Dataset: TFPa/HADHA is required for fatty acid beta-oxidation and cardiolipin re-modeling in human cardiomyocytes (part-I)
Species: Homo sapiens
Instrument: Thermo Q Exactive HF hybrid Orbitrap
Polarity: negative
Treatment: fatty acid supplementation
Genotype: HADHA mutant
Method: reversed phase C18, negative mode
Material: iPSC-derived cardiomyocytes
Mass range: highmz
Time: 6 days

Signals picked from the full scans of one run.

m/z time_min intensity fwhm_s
1484.1435 5.25 1.0e5 4
1537.1215 5.25 7.7e4 4
1247.8510 5.25 6.2e4 6
1602.2104 5.25 5.3e4 3
1994.4166 5.25 4.3e4 3
1966.3925 5.25 3.9e4 1
1732.2289 5.25 3.1e4 2
1734.2236 5.25 2.3e4 2
1351.8436 5.25 2.0e4 2
1260.8084 5.25 1.9e4 3
1423.0238 5.26 1.2e5 5
1585.2133 5.26 7.3e4 3
1472.2676 5.26 5.7e4 2
1634.1647 5.26 3.6e4 2
1467.1069 5.26 8.9e4 3
1361.9290 5.26 5.9e4 5
1547.1183 5.26 3.4e4 2
1486.0590 5.26 2.4e4 2
1279.9951 5.26 2.2e4 9
1638.1855 5.27 9.0e4 3
1497.1424 5.27 7.6e4 3
1650.1672 5.27 6.4e4 3
1397.0801 5.27 5.9e4 3
1504.0686 5.27 5.7e4 3
1272.8700 5.27 5.5e4 3
1209.7378 5.27 2.3e4 2
1318.0644 5.27 2.2e4 3
1662.2085 5.27 1.8e4 2
1568.1310 5.28 4.4e4 3
1614.0989 5.28 7.6e4 3
1613.0949 5.28 4.2e4 2
1596.0222 5.28 2.4e4 2
1679.1991 5.28 2.0e4 3
1557.1033 5.28 1.9e4 2
1422.0301 5.29 8.8e4 6
1497.8381 5.29 7.0e4 3
1583.1177 5.29 3.5e4 3
1601.0999 5.29 1.6e4 1
1395.0650 5.29 1.2e5 4
1510.1599 5.29 9.9e4 1
1505.1445 5.29 8.6e4 2
1498.2893 5.29 7.7e4 4
1584.1355 5.29 7.2e4 5
1551.1136 5.29 6.6e4 2
1362.9348 5.29 6.2e4 5
1273.8712 5.29 3.8e4 3
1319.8846 5.29 3.3e4 2
1545.0908 5.29 3.2e4 4
1498.3527 5.29 2.8e4 2
1322.0630 5.29 2.0e4 2
1646.1364 5.29 1.5e4 2
1387.9555 5.30 2.0e4 6
1287.8306 5.30 1.9e4 4
1570.1331 5.30 1.6e4 2
1274.8682 5.31 1.9e4 3
1580.1505 5.31 1.8e4 2
1482.3119 5.31 2.6e4 2
1406.0597 5.31 1.8e4 3
1886.9107 5.33 2.6e4 3
1483.2669 5.33 1.6e4 3
1568.0970 5.33 1.5e4 2
1452.0888 5.33 1.5e4 3
1585.1394 5.33 7.7e4 4
1504.0952 5.33 5.8e4 3
1606.1800 5.33 2.7e4 2
1573.1352 5.33 2.5e4 4
1519.1211 5.33 2.2e4 2
1407.0519 5.33 2.1e4 4
1527.3709 5.33 1.5e4 2
1300.0610 5.33 1.5e4 4
1684.1550 5.33 2.0e4 2
1608.1389 5.34 1.2e5 3
1522.1093 5.34 1.2e5 3
1594.1224 5.34 1.0e5 3
1544.0857 5.34 2.4e4 2
1523.0941 5.34 8.9e4 2
1381.0200 5.34 1.8e4 2
1670.1463 5.34 1.8e4 2
1398.0284 5.34 2.4e4 2
1299.0647 5.34 2.2e4 3
1549.1884 5.35 2.3e4 2
1678.2030 5.35 1.8e4 2
1874.3974 5.35 1.8e4 1
1620.1381 5.35 7.4e4 2
1900.4149 5.35 3.8e4 2
1900.9148 5.35 3.5e4 3
1547.1456 5.35 2.2e4 2
1607.1369 5.35 1.9e4 2
1408.0501 5.35 1.6e4 3
1614.1702 5.36 1.0e5 2
1634.1539 5.36 9.8e4 2
1572.1342 5.36 3.2e4 4
1238.7714 5.36 2.8e4 2
1710.1573 5.36 1.5e4 1
1557.1301 5.36 5.6e4 5
1245.0260 5.36 2.6e4 2
1599.1380 5.36 2.3e4 2
1571.1052 5.36 1.5e4 1
1548.1210 5.36 1.1e5 7
1646.1550 5.36 1.1e5 3
